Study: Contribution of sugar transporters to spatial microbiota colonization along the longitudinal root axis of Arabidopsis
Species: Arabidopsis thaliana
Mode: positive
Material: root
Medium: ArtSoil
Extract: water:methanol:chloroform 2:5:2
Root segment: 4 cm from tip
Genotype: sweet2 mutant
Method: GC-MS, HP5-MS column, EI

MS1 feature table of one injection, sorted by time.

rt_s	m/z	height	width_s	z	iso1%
1297	433.2	2.8e3	2	-	-
1297	230.1	2.5e3	2	-	-
1297	293.1	1.9e3	2	1	25
1297	156.9	1.6e3	5	-	-
1297	231.1	1.6e3	2	-	-
1297	157.9	1.4e3	12	-	-
1297	306.1	1.4e3	2	-	-
1305	158.1	1.2e3	6	-	-
1307	204.0	3.9e3	2	-	-
1310	221.1	5.8e3	2	-	-
1310	295.1	2.9e3	2	1	33
1310	222.0	1.6e3	2	-	-
1310	369.1	1.6e3	2	-	-
1316	158.9	1.2e3	6	-	-
1316	117.0	6.2e3	4	-	-
1316	189.0	4.0e3	2	-	-
1316	229.1	3.4e3	1	-	-
1316	232.1	3.0e3	2	-	-
1316	203.0	2.6e3	2	-	-
1316	155.0	2.4e3	2	-	-
1316	257.0	1.6e3	6	-	-
1316	452.2	1.5e3	2	1	41
1316	310.0	1.2e3	2	-	-
1316	345.0	1.2e3	2	-	-
1317	271.1	9.9e3	2	1	25
1317	243.1	9.2e3	2	1	24
1317	218.1	8.7e3	2	-	-
1317	74.0	7.4e3	2	-	-
1317	219.1	5.1e3	2	1	23
1317	309.1	4.6e3	2	1	28
1317	231.1	3.5e3	2	-	-
1317	319.1	3.1e3	2	-	-
1317	157.0	2.9e3	2	-	-
1317	245.0	2.9e3	2	1	24
1317	143.0	2.7e3	2	-	-
1317	101.0	2.4e3	2	-	-
1317	235.0	2.4e3	2	-	-
1317	294.0	1.8e3	2	-	-
1317	233.0	1.6e3	2	-	-
1317	252.0	1.6e3	2	-	-
1317	237.0	1.5e3	2	-	-
1317	241.0	1.3e3	2	-	-
1317	320.1	1.2e3	2	-	-
1317	450.2	6.4e3	2	-	-
1317	89.0	3.4e3	4	-	-
1317	451.2	3.1e3	2	-	-
1317	293.1	2.0e3	2	-	-
1317	87.9	1.6e3	5	-	-
1317	236.0	1.5e3	2	-	-
1317	162.0	1.3e3	3	-	-
1317	215.0	1.2e3	2	-	-
1317	333.0	1.6e3	6	-	-
1317	118.0	1.2e3	8	-	-
1318	116.0	2.2e3	4	-	-
1319	293.1	2.6e3	2	-	-
1319	190.0	1.8e3	3	-	-
1319	344.0	1.5e3	3	-	-
1319	230.1	4.8e3	2	-	-
1319	433.2	3.6e3	2	-	-
1319	319.1	3.5e3	2	-	-
1319	306.1	1.7e3	2	-	-
1319	320.1	1.5e3	2	-	-
1320	318.1	4.7e3	2	-	-
1320	305.1	4.4e3	2	-	-
1320	434.2	1.8e3	2	-	-
1320	291.1	1.6e3	2	-	-
1320	231.1	2.1e3	2	-	-
1320	255.9	1.2e3	17	-	-
1324	503.1	1.4e3	6	-	-
1325	158.0	1.7e3	2	-	-
1327	67.0	1.8e3	3	-	-
1328	354.2	4.9e3	2	-	-
1328	271.0	1.6e3	3	1	31
1328	339.0	1.4e3	2	-	-
1329	361.1	3.1e3	2	-	-
1329	369.1	2.8e3	2	-	-
1329	415.0	2.5e3	2	1	38
1329	400.9	1.5e3	2	-	-
1329	370.1	1.5e3	2	-	-
1329	362.1	1.4e3	2	-	-
1329	505.1	1.3e3	2	1	41
1329	450.1	1.3e3	1	-	-
1329	429.1	1.0e4	2	1	46
1329	295.1	6.6e3	2	1	31
1329	431.1	3.5e3	2	1	30
1329	503.2	3.3e3	2	-	-
1329	401.0	2.1e3	2	1	39
1329	145.0	1.8e3	2	-	-
1329	243.0	1.5e3	2	-	-
1329	235.0	1.2e3	2	-	-
1329	504.1	1.9e3	2	-	-
1329	279.0	1.4e3	2	-	-
1329	266.0	1.8e3	98	-	-
1331	169.0	3.2e3	2	-	-
1331	230.1	1.7e3	2	-	-
1331	315.0	3.7e3	2	1	31
1331	165.9	1.5e3	8	-	-
1331	299.0	1.5e3	3	1	32
1331	104.0	1.2e3	1	-	-
1341	125.1	1.5e3	2	-	-
1343	183.1	1.2e3	3	-	-
1348	165.9	1.5e3	9	-	-
1352	455.3	1.4e3	2	1	47
1352	87.9	1.3e3	4	-	-
1353	221.0	5.8e3	2	1	25
1353	295.1	2.7e3	2	1	31
1353	369.1	1.8e3	2	1	36
1354	87.9	1.4e3	37	-	-
1357	156.7	1.4e3	2	-	-
1360	146.0	1.2e3	4	-	-
1360	96.9	5.4e3	107	-	-
1360	107.0	1.5e3	3	-	-
1360	134.0	6.4e3	3	-	-
1360	190.0	2.1e3	2	-	-
1363	67.0	2.0e3	57	-	-
1364	156.9	1.5e3	34	-	-
1364	271.1	2.3e3	3	1	29
1364	232.0	1.2e3	3	-	-
1365	361.2	5.4e3	2	1	35
1365	169.0	2.0e3	3	-	-
1365	219.0	1.9e3	3	-	-
1365	333.0	1.3e3	25	-	-
1365	129.0	3.3e3	3	-	-
1365	264.0	2.8e3	2	-	-
1365	234.0	1.2e3	2	-	-
1365	218.1	3.4e3	3	-	-
1365	243.0	2.0e3	2	-	-
1370	156.7	1.2e3	4	-	-
1371	165.8	1.4e3	6	-	-
1372	369.1	2.2e3	2	1	36
1372	415.0	1.8e3	3	-	-
1372	400.9	1.6e3	3	1	35
1372	356.0	4.9e3	2	-	-
1372	429.1	6.9e3	3	-	-
1372	295.1	3.5e3	2	-	-
1372	430.1	3.3e3	2	-	-
1372	357.0	3.2e3	3	1	29
1372	503.1	2.4e3	2	-	-
1372	431.0	2.3e3	2	1	40
1372	296.0	1.3e3	2	-	-
1373	403.0	1.6e3	18	-	-
1373	504.1	1.4e3	2	-	-
1375	165.8	1.7e3	60	-	-
1375	406.0	1.6e3	37	-	-
1379	158.2	1.4e3	2	-	-
1382	117.9	1.2e3	29	-	-
1383	323.0	1.3e3	2	-	-
1385	63.0	1.3e3	132	-	-
1386	146.0	1.2e3	1	-	-
1388	482.4	1.3e3	2	1	34
1392	297.1	5.0e3	2	-	-
1392	298.0	1.8e3	2	-	-
1392	156.8	1.2e3	21	-	-
1392	232.0	1.5e3	3	-	-
1398	157.0	1.8e3	9	-	-
1399	123.0	2.2e3	3	-	-
1399	159.0	3.1e3	3	-	-
1399	93.0	2.6e3	3	-	-
1399	143.0	2.5e3	3	-	-
1399	199.0	1.3e3	2	-	-
1399	343.3	9.3e3	2	1	31
1399	382.4	7.4e3	2	1	33
1399	95.1	4.9e3	3	-	-
1399	121.1	4.7e3	3	-	-
1399	145.0	4.4e3	2	-	-
1399	367.3	3.9e3	2	1	38
1399	109.1	3.5e3	3	-	-
1399	111.0	2.7e3	4	-	-
1399	213.1	2.0e3	2	-	-
1399	175.0	1.9e3	3	-	-
1399	137.0	1.8e3	5	-	-
1399	457.4	1.5e3	2	1	29
1399	155.1	1.4e3	2	-	-
1399	215.1	1.3e3	3	-	-
1399	285.0	1.2e3	9	-	-
1399	107.0	4.0e3	2	-	-
1399	472.4	3.4e3	2	1	39
1399	342.1	3.1e3	7	-	-
1399	130.0	2.8e3	3	-	-
1399	160.0	2.2e3	2	-	-
1399	261.2	2.1e3	2	1	25
1399	173.1	1.8e3	3	-	-
1399	203.0	1.7e3	3	-	-
1399	106.0	1.6e3	9	-	-
1399	162.0	1.5e3	3	-	-
1399	108.0	1.5e3	3	-	-
1399	259.1	1.3e3	3	-	-
1399	233.1	1.2e3	2	-	-
1399	201.1	1.2e3	2	-	-
1399	146.1	1.7e3	2	-	-
1400	120.0	2.6e3	3	-	-
1400	258.0	1.7e3	2	-	-
1400	169.0	1.2e3	7	-	-
1400	257.1	2.0e3	3	-	-
1400	125.1	1.9e3	3	-	-
1400	204.1	3.6e3	8	-	-
1401	361.1	1.5e3	6	-	-
1402	369.1	1.6e3	3	1	35
1403	221.0	4.9e3	3	1	25
1403	295.1	2.3e3	3	-	-
